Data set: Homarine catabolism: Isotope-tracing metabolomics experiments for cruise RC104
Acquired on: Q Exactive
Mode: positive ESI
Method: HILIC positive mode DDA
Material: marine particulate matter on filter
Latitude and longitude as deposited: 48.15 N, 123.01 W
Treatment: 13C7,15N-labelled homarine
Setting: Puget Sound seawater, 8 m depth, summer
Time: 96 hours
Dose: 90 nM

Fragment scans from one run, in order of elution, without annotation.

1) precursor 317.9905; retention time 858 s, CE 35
Peak m/z: 50.050 74.873 84.084 115.049 128.056 178.997 179.981 195.920 197.008 197.992 219.017 230.033 248.044 254.033 268.050 270.064 272.044 272.080 279.336 288.075 290.090 295.096 305.307 313.106
Int.: 48 49 56 53 60 60 62 47 92 239 86 132 373 194 58 168 103 132 58 193 720 619 53 999

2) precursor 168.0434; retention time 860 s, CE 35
Peak m/z: 54.067 78.022 84.012 98.040 102.022 104.002 115.975 118.035 120.033 122.012 125.038 140.022 143.048 145.028 151.008 151.123 163.020 163.038 168.044
Int.: 32 36 109 41 858 38 37 48 651 412 72 140 76 999 41 41 76 416 160

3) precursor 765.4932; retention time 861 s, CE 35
Peak m/z: 55.898 66.954 75.881 133.028 204.003 214.796 230.995 248.022 312.788 325.390 335.328 363.016 379.359 478.009 593.003 681.222
Int.: 33 38 37 999 39 399 202 860 38 31 33 253 47 128 187 36

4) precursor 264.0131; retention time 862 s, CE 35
Peak m/z: 56.912 61.895 118.035 120.014 120.033 138.025 138.043 143.030 148.112 158.925 168.148 173.991 176.936 178.997 179.981 194.947 197.008 197.992 199.951 199.989 217.962 217.999 226.855
Int.: 185 242 321 723 296 331 211 291 231 208 236 466 486 371 551 999 334 905 667 447 913 707 219

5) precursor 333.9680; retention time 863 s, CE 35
Peak m/z: 52.918 104.115 112.110 269.926 270.943 287.936 288.057 292.942 306.068 311.073
Int.: 104 105 122 722 107 512 999 118 442 201

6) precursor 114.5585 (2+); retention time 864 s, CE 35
Peak m/z: 52.055 55.055 56.155 56.474 63.663 64.072 66.551 68.811 69.070 71.069 72.081 72.316 79.055 85.076 86.060 96.081 110.819 129.353 153.949 173.172 220.703
Int.: 40 58 51 42 46 45 47 46 138 63 999 47 125 63 59 132 47 62 52 50 181

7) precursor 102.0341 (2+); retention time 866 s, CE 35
Peak m/z: 50.893 56.050 56.966 58.505 59.061 60.923 60.958 63.976 66.144 66.516 66.554 67.511 70.013 74.061 74.097 76.516 78.969 79.018 84.045 88.024 90.526 99.531 111.039 116.810 125.649 130.555 156.953
Int.: 38 84 902 51 53 42 538 44 38 52 39 340 136 133 129 171 41 999 185 735 125 129 43 35 39 39 40

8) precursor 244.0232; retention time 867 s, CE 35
Peak m/z: 82.014 100.025 118.035 161.971 179.981 197.992 202.997 221.007 244.024
Int.: 105 360 125 13 437 999 151 146 23

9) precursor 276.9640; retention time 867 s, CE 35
Peak m/z: 57.071 68.991 73.964 78.965 82.015 88.915 100.025 118.035 122.088 140.084 147.999 155.981 161.075 161.816 173.992 177.129 178.131 178.997 179.981 182.975 197.008 197.992 202.997 219.009 220.025 234.194 235.188 259.092
Int.: 58 41 44 48 41 40 161 104 40 39 41 70 47 37 191 41 43 357 524 42 367 999 56 178 57 55 460 41

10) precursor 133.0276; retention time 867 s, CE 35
Peak m/z: 51.775 56.364 60.294 64.498 69.775 72.876 72.961 74.317 75.244 77.667 83.768 86.074 87.223 122.651
Int.: 733 729 711 715 740 999 809 706 759 891 854 741 757 869

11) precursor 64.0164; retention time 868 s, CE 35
Peak m/z: 52.664 54.500 59.059 61.352
Int.: 984 916 949 999

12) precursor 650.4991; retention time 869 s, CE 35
Peak m/z: 61.903 64.059 64.096 75.996 79.113 80.008 101.870 133.028 158.934 177.823 214.267 230.995 248.021 296.840 301.999 315.385 345.989 363.015 370.237 460.982 478.009 593.002
Int.: 14 21 16 19 27 19 17 999 17 18 115 244 794 18 36 20 28 280 24 24 222 52

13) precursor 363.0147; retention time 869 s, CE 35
Peak m/z: 83.112 116.001 133.028 182.783 230.996 278.303
Int.: 35 39 999 32 32 32

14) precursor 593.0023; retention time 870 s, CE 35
Peak m/z: 64.943 67.923 116.001 133.028 167.091 193.127 226.885 230.995 238.024 239.099 248.021 312.301 363.015 369.003 382.463
Int.: 23 20 40 990 22 24 31 250 24 26 999 25 50 24 25

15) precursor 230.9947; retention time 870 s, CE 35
Peak m/z: 52.014 69.983 72.982 72.993 102.856 214.089
Int.: 688 714 666 865 781 999

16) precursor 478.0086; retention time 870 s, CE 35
Peak m/z: 62.088 76.092 128.086 133.028 149.876 165.963 224.281 230.995 244.807 248.021 287.232 328.900
Int.: 26 26 27 999 26 28 27 215 31 384 28 39

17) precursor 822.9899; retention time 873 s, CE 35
Peak m/z: 116.001 133.028 214.795 214.808 230.995 248.021 345.989 363.015 460.983 478.009 593.003 707.998
Int.: 16 871 18 11 286 999 106 591 23 108 33 16

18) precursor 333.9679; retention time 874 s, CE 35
Peak m/z: 72.098 128.136 172.942 189.872 226.867 231.011 265.318 269.926 273.970 287.935 288.058 292.942 306.067 311.074
Int.: 170 107 143 113 148 122 126 999 112 720 713 179 497 244

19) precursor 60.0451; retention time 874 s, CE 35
Peak m/z: 60.045 60.058 60.064
Int.: 772 330 999

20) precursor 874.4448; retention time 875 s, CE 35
Peak m/z: 94.084 113.914 124.883 129.905 133.028 215.138 230.995 248.021 252.964 290.142 317.871 350.932 367.958 368.942 379.330 465.925 474.481 580.917 695.912 810.904
Int.: 75 75 71 82 999 855 128 355 119 89 87 91 102 213 116 341 100 143 225 108

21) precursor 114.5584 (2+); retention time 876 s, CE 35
Peak m/z: 55.055 64.048 66.593 69.070 70.066 72.081 74.020 74.952 76.292 78.399 79.055 81.300 85.076 86.512 96.066 96.081 97.085 98.097 161.168 203.697 219.537
Int.: 105 53 52 139 94 999 52 57 51 51 154 54 92 59 57 83 79 97 67 90 227

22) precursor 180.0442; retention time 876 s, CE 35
Peak m/z: 56.966 57.071 58.004 82.014 97.992 100.025 101.025 116.002 116.144 118.035 123.040 130.006 134.012 136.045 139.018 141.051 152.023 156.965 157.028 174.939 174.976 175.039 175.047
Int.: 670 39 29 88 253 999 31 454 28 890 102 28 802 78 67 66 208 37 115 98 81 29 27

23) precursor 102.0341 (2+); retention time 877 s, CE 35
Peak m/z: 52.678 56.050 56.966 58.066 58.505 60.958 66.316 66.556 66.576 67.511 70.013 72.297 72.307 72.341 74.061 74.097 74.976 76.516 78.941 79.018 84.045 87.034 88.024 90.526 99.531 107.614 132.784 187.723
Int.: 36 50 763 50 51 394 39 39 39 285 94 39 42 45 174 118 44 298 36 999 159 42 560 120 137 39 38 37

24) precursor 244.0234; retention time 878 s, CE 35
Peak m/z: 82.014 100.025 118.035 156.966 161.971 179.981 197.992 202.997 221.008
Int.: 118 364 125 10 12 432 999 139 182

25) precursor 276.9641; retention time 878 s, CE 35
Peak m/z: 58.014 59.012 69.910 73.007 73.030 90.965 100.025 105.062 118.035 155.981 162.099 173.992 178.997 179.981 186.170 192.800 192.810 197.008 197.992 199.176 200.805 219.023 235.169 235.189 240.856 252.205 271.958
Int.: 39 42 42 43 42 40 134 44 76 86 69 184 372 570 42 44 40 423 999 38 48 123 54 410 40 45 51

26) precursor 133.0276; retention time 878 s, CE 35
Peak m/z: 55.333 64.565 67.308 70.183 82.191 83.858 109.322 115.937 116.861 125.263 130.853
Int.: 999 875 802 868 844 964 896 900 921 943 883

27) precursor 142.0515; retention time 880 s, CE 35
Peak m/z: 51.928 96.053 101.911 118.992 127.090 136.861 137.002
Int.: 412 463 455 464 467 409 999

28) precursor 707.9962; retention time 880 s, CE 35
Peak m/z: 116.002 133.028 230.995 248.021 345.989 363.015 478.008 593.000
Int.: 24 896 271 999 65 440 40 16

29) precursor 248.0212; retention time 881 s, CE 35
Peak m/z: 57.985 58.919 64.150 64.176 67.742 69.462 70.186 72.465 72.485 75.796 79.646 85.190 133.028 149.563 218.728 218.741
Int.: 154 168 187 161 167 188 184 145 168 171 182 176 999 180 465 508

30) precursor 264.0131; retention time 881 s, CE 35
Peak m/z: 69.952 74.013 100.025 101.115 118.035 120.014 123.136 138.025 138.043 158.925 173.992 176.936 178.997 179.981 194.946 197.008 197.992 199.951 199.989 207.002 217.962 217.999
Int.: 141 138 241 165 167 493 155 242 218 168 228 400 199 394 999 292 939 314 393 146 847 730

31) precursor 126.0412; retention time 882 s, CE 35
Peak m/z: 63.904 69.888 85.051 97.005 100.025 101.025 102.022 103.026 109.005 119.036 120.032 121.015 121.036
Int.: 86 71 132 71 92 175 284 164 999 104 222 154 169

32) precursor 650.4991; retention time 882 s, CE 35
Peak m/z: 51.004 52.958 53.068 53.916 103.853 133.028 230.995 248.021 339.219 363.015 460.984 478.009 549.108 593.004
Int.: 44 46 41 43 53 999 172 753 55 312 55 313 59 70

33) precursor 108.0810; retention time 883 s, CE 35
Peak m/z: 56.986 59.074 72.986 108.081
Int.: 18 25 18 999

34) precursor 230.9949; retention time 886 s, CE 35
Peak m/z: 61.983 76.909 95.049 133.958 141.000 158.027 192.033 213.855 213.868 214.089
Int.: 83 81 131 80 170 203 91 999 363 235

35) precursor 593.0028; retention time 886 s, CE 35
Peak m/z: 61.060 83.035 130.026 133.028 158.960 212.980 230.995 248.021 301.997 307.348 334.304 363.015
Int.: 21 27 24 800 29 25 241 999 51 26 26 49

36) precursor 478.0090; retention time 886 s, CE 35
Peak m/z: 59.063 76.945 87.960 109.892 133.028 203.248 226.918 230.933 230.995 248.021 310.890 328.900 331.803 351.917 375.652 428.906
Int.: 37 43 35 45 999 42 58 58 176 447 90 139 38 114 42 38

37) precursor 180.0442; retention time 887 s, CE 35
Peak m/z: 56.966 70.950 72.886 82.014 97.992 100.025 116.002 118.035 123.041 134.013 136.046 139.018 141.051 148.045 152.023 152.107 156.966 156.982 157.029 174.939 174.976 174.992
Int.: 542 24 26 101 177 999 474 783 77 875 34 38 55 21 210 30 27 32 125 73 64 24

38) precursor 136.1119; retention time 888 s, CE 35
Peak m/z: 121.089 136.112
Int.: 14 999

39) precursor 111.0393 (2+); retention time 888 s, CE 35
Peak m/z: 51.446 62.850 70.066 72.027 72.616 77.809 79.047 83.061 88.005 94.066 96.069 97.010 112.620 133.900 143.997 151.843 152.271 158.017
Int.: 56 50 999 57 66 56 77 178 72 70 88 57 71 71 54 63 58 58

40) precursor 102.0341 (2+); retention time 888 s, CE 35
Peak m/z: 56.050 56.966 60.958 66.654 67.511 69.460 69.462 69.512 70.013 72.502 72.506 74.061 74.097 75.658 76.516 78.227 79.018 84.045 88.024 90.526 97.008 97.385 99.531 106.272 115.533 130.760 160.872 168.172
Int.: 78 938 913 49 292 53 54 52 85 48 46 274 180 60 268 47 999 264 775 153 79 51 163 49 49 50 48 55

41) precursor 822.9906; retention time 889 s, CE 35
Peak m/z: 69.064 96.885 99.918 113.011 133.028 157.928 167.866 230.995 238.117 248.021 314.291 345.989 363.015 395.745 460.984 478.009 571.901 604.997 793.076
Int.: 20 22 23 20 922 22 21 349 24 999 25 125 682 23 36 115 26 24 25

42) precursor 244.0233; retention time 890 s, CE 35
Peak m/z: 82.014 100.025 118.035 161.971 179.981 197.992 202.997 215.956 221.007 238.971
Int.: 108 359 135 13 467 999 157 12 154 12

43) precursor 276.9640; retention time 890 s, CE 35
Peak m/z: 57.071 58.074 62.913 100.025 118.035 128.906 155.981 162.100 173.992 178.131 178.997 179.981 197.008 197.992 230.933 234.194 235.188 241.137
Int.: 83 53 46 127 64 41 76 72 206 92 289 420 265 999 49 86 928 47

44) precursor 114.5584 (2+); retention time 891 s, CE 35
Peak m/z: 55.055 59.092 61.520 61.524 62.089 64.009 69.070 70.066 72.081 75.535 79.055 85.076 96.081 97.085 98.097 107.677 128.688 138.806 174.410 193.812 214.512
Int.: 92 44 51 46 42 39 134 61 999 41 134 79 127 126 118 47 45 39 48 52 52

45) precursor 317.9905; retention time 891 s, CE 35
Peak m/z: 53.903 59.033 78.972 79.001 178.997 179.981 197.007 197.863 197.992 218.826 219.017 230.032 233.046 248.044 254.033 268.156 270.064 272.043 272.080 286.059 288.074 290.090 295.096 313.106
Int.: 44 42 49 43 60 93 62 51 175 200 108 53 46 367 198 53 208 155 126 68 209 740 550 999

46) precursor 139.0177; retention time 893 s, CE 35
Peak m/z: 56.966 97.992 103.874 116.002
Int.: 999 196 75 211

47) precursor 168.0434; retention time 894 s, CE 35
Peak m/z: 76.049 79.933 84.012 84.100 96.072 100.025 102.022 119.147 120.033 122.012 124.839 125.038 127.017 140.022 143.048 144.031 144.970 145.028 163.020 163.038 168.043
Int.: 26 24 64 26 27 30 762 24 699 332 26 43 26 142 48 39 31 999 103 334 159

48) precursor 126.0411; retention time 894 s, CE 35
Peak m/z: 79.001 81.994 86.947 97.005 101.025 102.022 103.019 103.026 109.005 119.036 120.032 121.015 121.036
Int.: 94 84 77 144 374 231 95 300 999 252 349 325 242

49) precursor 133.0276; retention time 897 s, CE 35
Peak m/z: 53.113 54.371 61.956 63.847 64.289 78.566 82.759 115.570 118.105
Int.: 823 740 780 734 854 810 815 776 999

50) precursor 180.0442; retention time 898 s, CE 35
Peak m/z: 54.931 54.990 56.966 57.071 60.061 70.007 72.971 74.015 82.014 97.992 100.025 116.002 118.035 123.041 134.013 138.055 139.018 141.051 152.023 157.028 174.939 174.976 176.026
Int.: 24 20 545 28 20 24 19 21 51 248 496 619 440 46 999 25 43 37 199 136 42 50 26

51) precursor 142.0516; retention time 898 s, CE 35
Peak m/z: 55.009 60.918 96.053 101.025 114.092 118.968 136.996 137.002
Int.: 291 306 598 505 312 342 514 999
